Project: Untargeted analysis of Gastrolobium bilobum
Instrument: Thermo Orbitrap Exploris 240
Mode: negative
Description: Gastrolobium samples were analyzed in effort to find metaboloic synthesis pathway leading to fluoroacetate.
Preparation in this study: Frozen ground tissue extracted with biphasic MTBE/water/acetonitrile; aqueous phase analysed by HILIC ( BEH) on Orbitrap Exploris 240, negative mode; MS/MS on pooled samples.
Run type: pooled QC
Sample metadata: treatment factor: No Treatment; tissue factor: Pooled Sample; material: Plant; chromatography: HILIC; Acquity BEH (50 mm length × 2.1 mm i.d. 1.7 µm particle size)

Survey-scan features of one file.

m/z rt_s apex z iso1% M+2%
109.041 112 1.1e5 - - -
123.902 112 9.1e4 - - -
254.960 112 8.6e4 - - -
104.954 112 7.2e4 - - -
163.986 112 5.7e4 - - -
193.039 112 4.7e4 - - -
247.042 112 4.5e4 - - -
546.840 112 3.8e4 - - -
190.928 112 4.3e5 - - -
332.922 112 2.6e5 - - -
129.976 112 2.4e5 - - -
219.015 112 1.9e5 - - -
318.980 112 1.3e5 - - -
237.025 112 1.2e5 - - -
231.099 112 1.1e5 - - -
147.066 112 8.8e4 - - -
194.989 112 7.3e4 - - -
235.926 112 6.9e4 - - -
165.041 112 6.8e4 - - -
126.905 112 6.1e4 - - -
187.889 112 4.5e4 - - -
240.946 112 3.4e4 - - -
131.035 113 4.6e5 - - -
87.009 113 3.7e5 - - -
118.993 113 3.5e5 - - -
191.020 113 3.0e5 - - -
299.919 113 2.3e5 - - -
129.019 113 2.0e5 - - -
326.903 113 2.0e5 - - -
400.909 113 1.8e5 - - -
212.979 113 1.7e5 - - -
203.056 113 1.6e5 - - -
146.939 113 1.5e5 - - -
125.024 113 1.2e5 - - -
278.930 113 8.4e4 - - -
462.879 113 7.6e4 - - -
242.943 113 7.0e4 - - -
129.936 113 7.0e4 - - -
85.030 113 7.0e4 - - -
297.083 113 6.7e4 - - -
177.041 113 4.1e4 - - -
184.890 113 3.7e4 - - -
184.984 113 3.7e4 - - -
191.056 113 4.6e5 1 9 -
93.008 113 4.4e5 - - -
193.072 113 3.6e5 - - -
68.996 113 3.0e5 - - -
367.065 113 2.5e5 - - -
99.009 113 1.8e5 - - -
98.907 113 1.7e5 - - -
172.062 113 1.6e5 - - -
245.044 113 1.6e5 - - -
344.979 113 1.4e5 - - -
340.125 113 1.4e5 - - -
435.052 113 1.3e5 - - -
144.992 113 1.1e5 - - -
117.019 113 1.1e5 - - -
173.926 113 9.0e4 - - -
145.051 113 7.6e4 - - -
147.030 113 7.3e4 - - -
111.009 113 4.8e4 - - -
145.014 113 4.5e4 - - -
375.029 113 4.7e5 - - -
307.041 113 4.2e5 - - -
220.083 113 3.5e5 - - -
281.062 113 3.0e5 - - -
443.016 113 2.4e5 - - -
245.078 113 2.2e5 - - -
213.075 113 1.9e5 - - -
195.064 113 1.8e5 - - -
57.976 113 8.1e4 - - -
285.059 113 7.8e4 - - -
256.083 113 7.5e4 - - -
137.025 113 6.6e4 - - -
92.010 113 3.6e4 - - -
222.098 113 2.5e5 - - -
511.003 113 2.1e5 - - -
201.124 113 1.5e5 - - -
578.991 113 1.2e5 - - -
195.051 113 1.1e5 - - -
84.991 113 8.1e4 - - -
190.888 113 8.0e4 - - -
323.060 113 6.9e4 - - -
530.866 113 4.1e4 - - -
604.871 114 7.0e4 - - -
57.879 114 3.1e4 - - -
724.872 114 4.5e5 - - -
690.879 114 3.9e5 - - -
758.866 114 2.9e5 - - -
792.859 114 2.5e5 - - -
622.891 114 1.7e5 - - -
657.386 114 6.5e4 2 82 -
50.325 114 6.4e4 - - -
725.374 114 6.3e4 - - -
536.884 115 7.2e4 - - -
220.083 115 4.5e5 - - -
59.014 115 3.1e5 - - -
334.076 115 9.3e4 - - -
346.125 115 7.5e4 - - -
174.049 115 3.4e4 - - -
71.014 115 4.7e5 - - -
293.049 115 4.3e5 - - -
329.088 115 3.6e5 1 17 -
305.018 115 1.2e5 - - -
357.140 115 8.0e4 - - -
512.983 115 7.6e4 - - -
444.995 115 7.3e4 - - -
309.113 115 7.2e4 - - -
177.077 115 7.2e4 - - -
223.061 115 5.3e4 - - -
370.958 115 5.2e4 - - -
337.114 115 4.7e4 - - -
269.088 115 4.4e4 - - -
205.035 115 4.1e4 - - -
137.024 115 3.5e4 - - -
143.035 116 4.7e5 - - -
131.035 116 4.5e5 - - -
293.124 116 2.3e5 - - -
148.053 116 2.0e5 - - -
241.033 116 1.9e5 - - -
231.049 116 1.8e5 - - -
160.062 116 1.4e5 - - -
309.021 116 1.3e5 - - -
187.109 116 1.2e5 - - -
133.051 116 1.0e5 - - -
128.035 116 1.0e5 - - -
231.135 116 9.4e4 - - -
175.063 116 9.4e4 - - -
195.033 116 9.1e4 - - -
265.093 116 8.4e4 - - -
302.971 116 7.5e4 - - -
157.014 116 6.7e4 - - -
205.072 116 6.4e4 - - -
234.984 116 6.4e4 - - -
188.056 116 5.9e4 - - -
300.974 116 5.8e4 - - -
85.030 116 5.4e4 - - -
144.992 116 3.9e4 - - -
187.036 116 3.3e4 - - -
206.082 116 3.1e4 - - -
173.046 116 4.9e5 - - -
59.014 116 4.3e5 - - -
297.119 116 4.2e5 - - -
255.072 116 3.9e5 - - -
371.120 116 3.1e5 1 20 -
275.038 116 2.2e5 - - -
325.114 116 1.9e5 - - -
172.062 116 1.7e5 - - -
323.135 116 1.5e5 - - -
145.014 116 1.3e5 - - -
146.046 116 1.2e5 - - -
507.136 116 9.6e4 - - -
412.146 116 9.6e4 - - -
157.025 116 8.8e4 - - -
397.075 116 8.4e4 - - -
381.104 116 8.3e4 - - -
144.067 116 8.3e4 - - -
253.093 116 8.3e4 - - -
377.008 116 7.6e4 - - -
293.027 116 7.2e4 - - -
219.051 116 7.1e4 - - -
204.088 116 6.6e4 - - -
177.041 116 5.4e4 - - -
142.051 116 3.1e4 - - -
367.086 116 3.0e4 - - -
97.012 116 1.1e5 - - -
373.135 116 8.8e4 - - -
232.986 116 7.2e4 - - -
436.949 116 6.2e4 - - -
359.120 116 5.6e4 - - -
368.961 116 5.2e4 - - -
221.067 116 4.5e4 - - -
125.024 116 3.7e4 - - -
299.098 116 4.8e5 - - -
285.083 116 2.3e5 - - -
307.065 116 1.1e5 - - -
229.001 116 3.6e4 - - -
271.167 116 3.4e4 - - -
215.033 117 2.6e5 - - -
243.051 117 2.5e5 - - -
229.048 117 2.3e5 - - -
323.060 117 2.0e5 - - -
315.093 117 1.4e5 - - -
267.072 117 5.5e4 - - -
333.021 117 5.3e4 - - -
272.062 117 5.3e4 - - -
512.944 117 3.8e4 - - -
217.119 117 1.3e5 - - -
245.043 117 1.1e5 - - -
242.052 117 5.7e4 - - -
163.986 117 5.0e4 - - -
376.969 117 5.0e4 - - -
306.919 117 4.4e4 - - -
173.006 117 3.4e5 - - -
98.907 117 1.3e5 - - -
171.030 117 1.2e5 - - -
240.994 117 1.0e5 - - -
308.982 117 4.7e4 - - -
261.059 117 4.5e4 - - -
433.156 117 8.4e4 - - -
142.897 117 4.5e4 - - -
257.028 117 4.1e4 - - -
224.803 117 4.0e4 - - -
144.977 117 3.2e4 - - -
397.096 118 3.0e5 1 18 -
136.863 118 2.7e5 - - -
283.103 118 1.9e5 - - -
411.112 118 1.9e5 - - -
389.130 118 1.4e5 - - -
346.099 118 1.3e5 - - -
319.080 118 1.3e5 - - -
308.099 118 8.6e4 - - -
403.146 118 6.9e4 - - -
435.894 118 6.0e4 - - -
138.860 118 5.0e4 - - -
447.172 118 4.4e4 - - -
142.999 118 3.8e4 - - -
494.933 118 3.1e4 - - -
297.119 118 1.5e5 - - -
394.891 118 1.5e5 - - -
258.916 118 8.2e4 - - -
360.115 118 7.6e4 - - -
333.096 118 6.2e4 - - -
157.872 118 5.6e4 - - -
274.018 118 3.8e4 - - -
326.903 118 1.1e5 - - -
358.959 118 7.8e4 - - -
155.874 118 6.2e4 - - -
278.099 118 5.8e4 - - -
116.929 118 5.1e4 - - -
462.878 118 4.2e4 - - -
425.092 118 3.8e4 - - -
387.115 119 4.5e5 - - -
211.082 119 1.6e5 - - -
162.978 119 3.6e4 - - -
188.056 119 2.9e4 - - -
189.040 119 3.0e5 1 11 -
129.976 119 1.8e5 - - -
172.958 119 1.1e5 - - -
233.936 119 8.4e4 - - -
247.043 119 8.1e4 - - -
237.025 119 8.0e4 - - -
285.020 119 5.5e4 - - -
341.109 119 5.4e4 - - -
139.043 119 4.8e4 - - -
248.039 119 4.6e4 - - -
135.030 119 4.4e5 - - -
189.997 119 2.7e5 - - -
217.033 119 2.4e5 1 14 -
217.119 119 2.1e5 - - -
274.974 119 1.9e5 - - -
180.059 119 1.7e5 - - -
130.051 119 1.6e5 - - -
269.070 119 1.4e5 - - -
144.030 119 1.4e5 - - -
234.023 119 1.4e5 - - -
99.009 119 1.3e5 - - -
218.963 119 8.9e4 - - -
297.046 119 7.3e4 - - -
287.052 119 6.8e4 - - -
262.976 119 6.7e4 - - -
142.982 119 6.3e4 - - -
195.033 119 6.2e4 - - -
261.926 119 5.7e4 - - -
220.083 119 4.9e4 - - -
237.062 119 4.6e4 - - -
187.098 119 4.1e4 - - -
264.034 119 4.0e4 - - -
233.971 119 4.0e4 - - -
111.009 119 3.7e4 - - -
249.062 119 3.3e4 - - -
190.888 119 3.2e4 - - -
277.054 119 1.9e5 - - -
233.028 119 1.2e5 - - -
203.017 119 9.1e4 - - -
294.044 119 6.8e4 - - -
212.018 119 5.4e4 - - -
250.018 119 5.1e4 - - -
367.907 120 1.5e5 - - -
197.963 120 9.1e4 - - -
220.007 120 7.5e4 - - -
345.042 120 7.0e4 - - -
364.155 120 6.8e4 - - -
426.946 120 5.2e4 - - -
192.023 120 3.5e4 - - -
373.135 120 3.8e5 1 19 -
307.067 120 1.9e5 - - -
222.984 120 1.6e5 - - -
441.123 120 1.5e5 - - -
290.971 120 1.2e5 - - -
390.125 120 7.9e4 - - -
309.083 120 5.7e4 - - -
359.120 120 4.0e4 - - -
108.936 120 3.8e4 - - -
503.881 120 3.4e4 - - -
165.023 120 3.2e4 - - -
182.999 120 3.0e4 - - -
327.130 120 1.6e5 - - -
146.966 120 1.4e5 - - -
363.107 120 9.8e4 - - -
224.804 120 3.6e4 - - -
230.998 120 3.2e4 - - -
201.002 120 1.0e5 - - -
311.098 120 7.7e4 - - -
374.094 120 4.3e4 - - -
346.099 121 4.3e5 - - -
283.103 121 3.8e5 - - -
319.080 121 2.2e5 - - -
433.157 121 1.4e5 - - -
378.993 121 8.2e4 - - -
321.079 121 5.6e4 - - -
190.842 121 3.5e4 - - -
210.983 121 3.0e4 - - -
302.073 121 4.4e5 - - -
353.070 121 3.4e5 - - -
389.130 121 3.1e5 - - -
118.051 121 3.1e5 - - -
275.054 121 2.9e5 - - -
345.104 121 2.2e5 - - -
285.083 121 1.3e5 - - -
449.151 121 1.3e5 - - -
493.178 121 7.4e4 - - -
375.115 121 6.7e4 - - -
226.997 121 1.6e5 - - -
322.013 121 8.7e4 - - -
289.040 121 5.7e4 - - -
365.021 121 5.1e4 - - -
332.096 121 3.0e5 - - -
186.038 121 3.0e5 - - -
519.193 121 2.4e5 - - -
304.034 121 2.4e5 - - -
254.026 121 1.4e5 - - -
319.065 121 1.4e5 - - -
423.112 121 9.6e4 - - -
305.013 121 9.4e4 - - -
273.979 121 9.1e4 - - -
349.075 121 8.7e4 - - -
365.072 121 8.4e4 - - -
254.015 121 8.2e4 - - -
165.036 121 4.6e4 - - -
129.936 121 4.1e4 - - -
290.952 122 1.8e5 - - -
327.093 122 1.4e5 - - -
395.018 122 1.2e5 - - -
297.083 122 1.1e5 - - -
363.091 122 7.9e4 - - -
517.178 122 6.6e4 - - -
163.025 122 6.5e4 - - -
249.015 122 6.4e4 - - -
327.031 122 3.7e5 - - -
288.955 122 1.9e5 - - -
461.152 122 1.7e5 - - -
375.052 122 4.5e5 - - -
399.972 122 1.3e5 - - -
227.061 122 9.2e4 - - -
289.017 122 6.5e4 - - -
421.076 122 5.1e4 - - -
503.162 122 4.9e4 - - -
174.956 122 4.9e4 - - -
217.083 123 4.5e5 - - -
254.052 123 4.4e5 1 8 -
347.060 123 4.0e5 1 19 -
355.046 123 2.1e5 - - -
239.065 123 1.0e5 - - -
473.089 123 9.9e4 - - -
72.993 123 4.4e4 - - -
467.959 123 4.4e4 - - -
325.078 123 4.4e5 - - -
192.054 123 5.4e4 - - -
190.842 123 5.1e4 - - -
463.006 123 4.8e4 - - -
245.984 123 4.4e4 - - -
260.047 123 1.1e5 - - -
290.981 123 7.5e4 - - -
229.002 123 5.0e4 - - -
357.104 123 1.8e5 - - -
448.031 123 6.4e4 - - -
217.992 123 6.4e4 - - -
414.010 123 4.0e4 - - -
59.242 124 2.3e5 - - -
248.922 124 5.2e4 - - -
227.937 124 1.1e5 - - -
273.942 124 8.7e4 - - -
391.871 124 6.4e4 - - -
188.942 124 3.7e5 1 16 -
185.947 124 1.9e5 - - -
186.934 124 1.4e5 - - -
143.952 124 1.3e5 - - -
157.931 124 1.3e5 - - -
642.035 124 1.2e5 - - -
133.021 124 7.3e4 - - -
223.061 124 6.9e4 - - -
93.008 124 4.3e5 - - -
505.099 124 3.7e5 - - -
52.793 124 3.1e5 - - -
482.037 124 2.5e5 1 27 -
249.942 124 1.5e5 - - -
436.031 124 1.5e5 - - -
175.061 124 1.5e5 - - -
203.937 124 1.5e5 - - -
